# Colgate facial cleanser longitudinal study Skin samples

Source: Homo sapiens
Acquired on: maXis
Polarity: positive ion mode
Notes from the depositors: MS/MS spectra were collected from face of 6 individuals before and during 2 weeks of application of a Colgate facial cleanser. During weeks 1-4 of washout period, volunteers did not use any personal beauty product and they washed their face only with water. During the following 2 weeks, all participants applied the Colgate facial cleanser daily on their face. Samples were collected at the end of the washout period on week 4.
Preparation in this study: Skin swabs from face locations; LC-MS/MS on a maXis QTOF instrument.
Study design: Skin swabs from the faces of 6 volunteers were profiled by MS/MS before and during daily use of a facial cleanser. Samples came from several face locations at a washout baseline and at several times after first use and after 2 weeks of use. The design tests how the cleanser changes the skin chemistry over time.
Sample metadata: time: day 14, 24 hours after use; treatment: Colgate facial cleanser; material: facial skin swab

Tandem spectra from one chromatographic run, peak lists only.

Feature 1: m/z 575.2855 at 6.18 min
89.055 (3); 133.083 (2); 145.063 (2); 195.066 (2); 213.052 (2); 218.159 (3); 239.086 (3); 242.288 (3); 243.137 (2); 265.165 (2); 275.131 (2); 293.214 (3); 307.229 (2); 311.128 (2); 318.208 (2); 319.282 (2); 321.241 (2); 327.214 (3); 333.239 (2); 337.101 (3); 365.131 (7); 405.101 (2); 424.234 (2); 427.305 (2); 435.235 (2); 455.337 (9); 456.357 (2); 487.225 (2); 495.325 (4); 495.389 (8); 539.412 (2); 560.347 (2); 573.269 (2); 573.312 (2); 573.346 (3); 575.285 (100)

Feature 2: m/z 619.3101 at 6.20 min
175.094 (1); 191.118 (1); 237.153 (1); 239.084 (1); 260.047 (1); 263.036 (1); 269.937 (1); 277.135 (1); 277.215 (1); 281.134 (1); 283.127 (1); 295.218 (1); 295.241 (1); 317.208 (1); 319.222 (1); 323.242 (1); 327.193 (1); 331.170 (1); 339.231 (1); 348.268 (1); 349.195 (1); 349.233 (1); 353.153 (1); 363.241 (1); 365.139 (5); 366.142 (1); 366.201 (1); 393.248 (1); 451.309 (1); 499.356 (4); 500.360 (3); 501.374 (1); 539.354 (1); 603.390 (1); 617.364 (1); 619.308 (100)

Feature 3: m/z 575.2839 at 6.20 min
89.055 (2); 122.102 (1); 133.085 (4); 163.073 (2); 177.111 (2); 178.118 (2); 191.105 (2); 203.122 (4); 213.223 (2); 221.118 (2); 239.088 (1); 247.211 (1); 257.253 (1); 268.146 (2); 269.137 (1); 275.134 (3); 287.143 (2); 301.238 (2); 305.234 (2); 308.246 (2); 327.193 (2); 365.131 (5); 398.379 (2); 455.329 (5); 456.340 (2); 457.352 (1); 495.324 (4); 495.388 (18); 496.392 (2); 497.376 (2); 503.325 (2); 513.406 (2); 556.190 (2); 573.317 (2); 573.441 (2); 575.280 (100)

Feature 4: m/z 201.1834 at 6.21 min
109.100 (23); 161.128 (23); 173.118 (18); 183.097 (17); 184.098 (17); 201.182 (100)

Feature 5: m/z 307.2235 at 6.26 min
110.094 (4); 171.136 (11); 233.070 (8); 271.135 (9); 277.225 (8); 291.265 (13); 303.084 (11); 305.250 (2); 307.221 (100)

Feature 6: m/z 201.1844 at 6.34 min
97.994 (19); 109.062 (18); 111.085 (21); 173.210 (6); 181.157 (28); 183.093 (21); 184.095 (28); 201.183 (100)

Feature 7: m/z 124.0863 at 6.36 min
85.318 (3); 124.087 (100)

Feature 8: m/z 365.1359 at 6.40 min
89.061 (31); 112.121 (15); 153.098 (19); 161.127 (23); 200.168 (17); 275.219 (15); 317.236 (11); 348.364 (19); 363.244 (68); 365.141 (100)

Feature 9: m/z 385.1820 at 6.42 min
91.052 (91); 108.055 (28); 115.072 (18); 151.024 (21); 163.127 (24); 167.877 (7); 187.153 (17); 189.128 (17); 242.165 (16); 244.230 (27); 257.226 (24); 273.266 (17); 307.269 (12); 325.277 (28); 326.303 (20); 329.059 (11); 342.213 (20); 342.256 (21); 344.191 (18); 345.138 (48); 355.208 (5); 360.229 (45); 361.221 (22); 383.283 (11); 385.180 (100)

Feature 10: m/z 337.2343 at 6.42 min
95.084 (8); 135.087 (7); 151.148 (10); 193.127 (4); 212.061 (8); 219.135 (10); 235.071 (4); 277.252 (6); 291.193 (5); 319.230 (5); 335.185 (5); 337.233 (100)

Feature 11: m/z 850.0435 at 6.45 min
225.116 (5); 228.908 (5); 235.068 (6); 256.913 (5); 258.964 (4); 299.929 (4); 335.942 (4); 342.929 (5); 363.172 (4); 437.185 (5); 448.333 (6); 456.964 (7); 457.812 (5); 523.956 (5); 543.968 (5); 551.773 (4); 553.405 (4); 675.972 (11); 676.051 (4); 807.996 (100); 809.005 (22); 811.555 (5); 850.038 (49)

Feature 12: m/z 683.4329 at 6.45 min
125.097 (4); 177.130 (3); 209.163 (6); 239.144 (4); 243.291 (4); 246.163 (3); 251.159 (3); 257.150 (3); 263.201 (4); 275.201 (3); 289.175 (4); 292.126 (4); 304.197 (7); 322.193 (4); 331.221 (3); 345.170 (4); 365.134 (3); 369.153 (4); 369.264 (4); 383.192 (6); 384.192 (5); 385.180 (7); 389.235 (3); 391.251 (5); 395.173 (3); 419.227 (5); 471.215 (3); 473.278 (3); 474.374 (3); 483.251 (3); 493.296 (4); 513.315 (3); 597.349 (4); 597.947 (3); 613.405 (3); 683.439 (100)

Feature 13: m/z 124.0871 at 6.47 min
83.082 (5); 124.085 (100)

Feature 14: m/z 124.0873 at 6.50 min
123.118 (48); 123.962 (21); 124.086 (100); 124.257 (6)

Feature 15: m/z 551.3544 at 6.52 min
121.071 (6); 153.089 (4); 153.940 (2); 160.122 (2); 177.158 (3); 180.071 (3); 199.119 (3); 215.090 (2); 237.135 (2); 254.119 (3); 283.190 (2); 295.217 (2); 303.242 (6); 315.159 (3); 324.265 (4); 338.101 (3); 339.072 (3); 339.210 (4); 347.174 (3); 359.013 (3); 367.143 (1); 373.049 (2); 385.281 (2); 465.246 (3); 479.259 (4); 511.284 (1); 517.340 (3); 530.017 (5); 534.488 (4); 537.393 (3); 548.327 (3); 549.260 (5); 549.325 (7); 549.378 (3); 549.408 (2); 551.359 (100)

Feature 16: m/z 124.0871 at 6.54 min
81.068 (18); 124.087 (100)

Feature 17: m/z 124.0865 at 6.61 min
123.038 (7); 123.094 (8); 124.043 (11); 124.087 (100)

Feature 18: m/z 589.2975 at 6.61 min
135.081 (6); 157.092 (5); 169.099 (3); 171.103 (3); 182.054 (5); 211.117 (3); 223.135 (4); 228.236 (3); 237.189 (4); 243.116 (4); 280.122 (3); 293.209 (3); 307.186 (3); 307.225 (5); 321.238 (6); 337.094 (4); 376.217 (3); 377.275 (6); 411.273 (3); 427.204 (4); 452.084 (5); 466.327 (4); 469.349 (7); 472.313 (3); 491.296 (3); 500.162 (3); 509.398 (7); 510.409 (2); 511.403 (4); 546.427 (3); 551.333 (3); 556.353 (3); 587.221 (3); 587.359 (6); 587.395 (5); 589.297 (100)

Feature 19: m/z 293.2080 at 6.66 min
113.056 (11); 121.009 (7); 137.134 (17); 163.108 (3); 181.940 (3); 259.089 (10); 271.149 (9); 291.259 (9); 293.206 (100)

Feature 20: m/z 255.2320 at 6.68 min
85.098 (17); 95.051 (23); 171.138 (9); 193.192 (21); 197.187 (40); 198.204 (28); 215.197 (100); 216.206 (17); 219.019 (5); 219.209 (40); 233.209 (21); 237.224 (15)

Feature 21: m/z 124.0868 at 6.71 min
84.040 (3); 124.087 (100)

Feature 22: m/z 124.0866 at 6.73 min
123.073 (3); 123.960 (10); 124.037 (9); 124.084 (100)

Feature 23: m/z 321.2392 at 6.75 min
85.102 (8); 89.063 (10); 99.077 (7); 108.070 (8); 122.046 (7); 141.097 (9); 145.078 (6); 243.207 (10); 263.194 (5); 291.191 (5); 303.214 (8); 321.238 (100)

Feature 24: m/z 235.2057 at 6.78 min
93.069 (31); 95.085 (51); 97.064 (17); 123.114 (19); 133.100 (10); 189.168 (17); 192.185 (23); 217.194 (32); 219.211 (21); 235.208 (100)

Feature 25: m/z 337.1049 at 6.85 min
109.099 (10); 189.127 (4); 203.974 (5); 217.136 (7); 221.195 (5); 248.919 (4); 249.179 (4); 263.238 (5); 277.119 (5); 281.235 (4); 291.205 (8); 293.118 (3); 293.207 (7); 294.224 (6); 297.175 (7); 298.144 (5); 300.254 (6); 308.184 (4); 314.146 (5); 319.159 (7); 319.297 (8); 320.293 (5); 334.048 (3); 335.184 (5); 335.227 (9); 335.266 (6); 337.105 (100)

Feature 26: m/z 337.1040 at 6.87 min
96.090 (5); 165.105 (3); 170.145 (6); 185.004 (4); 189.115 (5); 205.098 (2); 205.126 (4); 223.105 (3); 238.182 (3); 255.167 (2); 260.210 (5); 278.151 (4); 293.213 (4); 295.218 (3); 313.156 (3); 335.183 (3); 335.219 (3); 337.103 (100)

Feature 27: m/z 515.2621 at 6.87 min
135.118 (1); 151.073 (1); 157.104 (1); 166.069 (1); 170.120 (1); 177.115 (2); 189.126 (1); 241.220 (1); 243.135 (1); 249.155 (1); 277.212 (1); 303.238 (1); 311.200 (2); 375.308 (1); 383.261 (1); 395.317 (4); 398.271 (2); 399.287 (2); 411.318 (2); 412.310 (2); 424.074 (1); 427.309 (1); 435.312 (2); 439.312 (1); 455.288 (1); 456.308 (1); 512.976 (1); 513.286 (1); 513.357 (24); 515.262 (100)

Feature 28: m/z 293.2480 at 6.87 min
81.069 (7); 95.084 (37); 106.067 (22); 137.134 (10); 153.084 (17); 166.074 (19); 166.141 (23); 177.051 (14); 185.129 (15); 212.168 (13); 219.216 (15); 223.166 (14); 226.222 (14); 235.129 (12); 275.230 (7); 276.232 (13); 291.231 (22); 293.244 (100)

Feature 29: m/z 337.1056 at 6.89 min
123.122 (4); 140.073 (4); 159.122 (7); 164.079 (3); 175.147 (7); 207.080 (4); 276.198 (3); 292.192 (4); 292.246 (3); 295.219 (5); 296.243 (3); 317.211 (4); 318.270 (3); 335.191 (5); 335.220 (3); 335.261 (6); 337.102 (100)

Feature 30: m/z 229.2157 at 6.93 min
89.056 (6); 97.060 (5); 103.079 (6); 111.122 (5); 113.130 (6); 115.076 (5); 118.095 (5); 121.101 (4); 125.093 (6); 177.164 (6); 189.165 (6); 229.218 (100)

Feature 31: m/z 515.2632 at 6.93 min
89.060 (4); 95.083 (1); 116.079 (1); 119.083 (1); 123.084 (2); 133.085 (2); 173.010 (2); 182.082 (2); 197.118 (1); 223.203 (1); 239.151 (4); 240.154 (2); 241.145 (2); 241.218 (2); 242.228 (1); 243.107 (1); 249.146 (3); 277.209 (1); 289.175 (2); 305.210 (1); 329.313 (1); 371.191 (2); 375.172 (2); 388.058 (1); 395.318 (2); 398.267 (1); 406.268 (2); 411.309 (1); 427.220 (1); 435.369 (24); 436.365 (4); 494.408 (1); 512.427 (2); 513.234 (1); 513.359 (19); 515.264 (100)

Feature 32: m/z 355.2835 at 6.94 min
93.072 (8); 95.083 (11); 109.092 (7); 121.105 (3); 134.100 (4); 135.119 (3); 149.130 (6); 167.146 (4); 177.165 (6); 184.178 (5); 216.806 (4); 221.189 (6); 230.148 (14); 245.227 (33); 247.237 (5); 261.223 (9); 263.236 (34); 264.239 (4); 271.126 (4); 271.216 (7); 310.314 (1); 313.158 (3); 317.196 (8); 331.307 (11); 333.307 (6); 337.268 (31); 338.264 (6); 338.345 (6); 339.205 (5); 339.285 (3); 353.287 (5); 355.280 (100)

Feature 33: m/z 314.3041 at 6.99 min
90.056 (37); 95.087 (9); 99.104 (8); 132.102 (100); 133.105 (11); 137.059 (9); 148.993 (4); 149.060 (14); 163.153 (9); 167.104 (7); 183.172 (6); 209.158 (6); 223.206 (7); 228.240 (7); 232.962 (10); 239.198 (5); 246.224 (5); 249.220 (6); 254.211 (42); 255.209 (15); 272.222 (78); 273.223 (9); 274.229 (6); 296.311 (5); 297.227 (9); 298.239 (6); 312.233 (7); 314.301 (67)

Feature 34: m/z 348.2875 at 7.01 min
199.170 (6); 208.176 (5); 296.187 (3); 309.243 (3); 313.175 (3); 331.283 (6); 333.301 (4); 346.235 (2); 348.286 (100)

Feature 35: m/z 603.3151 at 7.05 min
165.130 (1); 171.098 (1); 175.151 (1); 177.115 (3); 195.073 (2); 205.082 (1); 217.202 (1); 237.075 (1); 239.089 (4); 243.136 (1); 261.072 (1); 277.125 (1); 283.180 (2); 287.152 (1); 294.179 (1); 307.163 (1); 323.185 (2); 324.268 (1); 332.153 (1); 335.280 (1); 382.227 (2); 389.143 (1); 462.182 (1); 479.328 (1); 480.331 (2); 483.376 (11); 484.369 (4); 486.376 (1); 499.365 (1); 523.356 (3); 523.419 (4); 524.409 (1); 524.442 (2); 525.409 (1); 565.367 (1); 603.317 (100)

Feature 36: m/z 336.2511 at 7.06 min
165.089 (32); 192.005 (16); 196.114 (9); 267.118 (29); 276.193 (20); 309.117 (37); 336.249 (100)

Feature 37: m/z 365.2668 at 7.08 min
171.000 (6); 177.065 (6); 193.156 (7); 225.038 (4); 242.190 (3); 255.231 (12); 259.239 (6); 261.153 (7); 305.248 (4); 318.178 (6); 333.273 (4); 344.167 (4); 349.206 (4); 363.172 (6); 363.259 (7); 365.263 (100)

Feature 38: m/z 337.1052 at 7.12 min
153.125 (9); 239.089 (6); 267.157 (3); 278.214 (5); 335.216 (4); 335.257 (35); 335.300 (4); 337.105 (100)

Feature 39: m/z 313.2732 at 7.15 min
80.057 (70); 95.083 (89); 110.104 (75); 135.113 (52); 148.122 (56); 149.058 (90); 159.117 (66); 162.096 (30); 192.173 (60); 231.083 (74); 239.251 (63); 245.200 (90); 254.820 (62); 254.973 (40); 255.152 (55); 255.229 (60); 257.246 (67); 263.246 (74); 279.230 (60); 295.225 (100); 297.297 (89); 311.163 (100); 311.259 (66)

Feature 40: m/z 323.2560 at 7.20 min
123.115 (3); 135.119 (2); 141.120 (3); 153.131 (3); 159.115 (3); 180.141 (2); 195.138 (2); 201.144 (2); 231.166 (2); 231.207 (2); 233.051 (2); 259.203 (4); 265.257 (2); 277.217 (3); 279.111 (3); 289.241 (2); 307.258 (4); 321.238 (15); 323.253 (100)
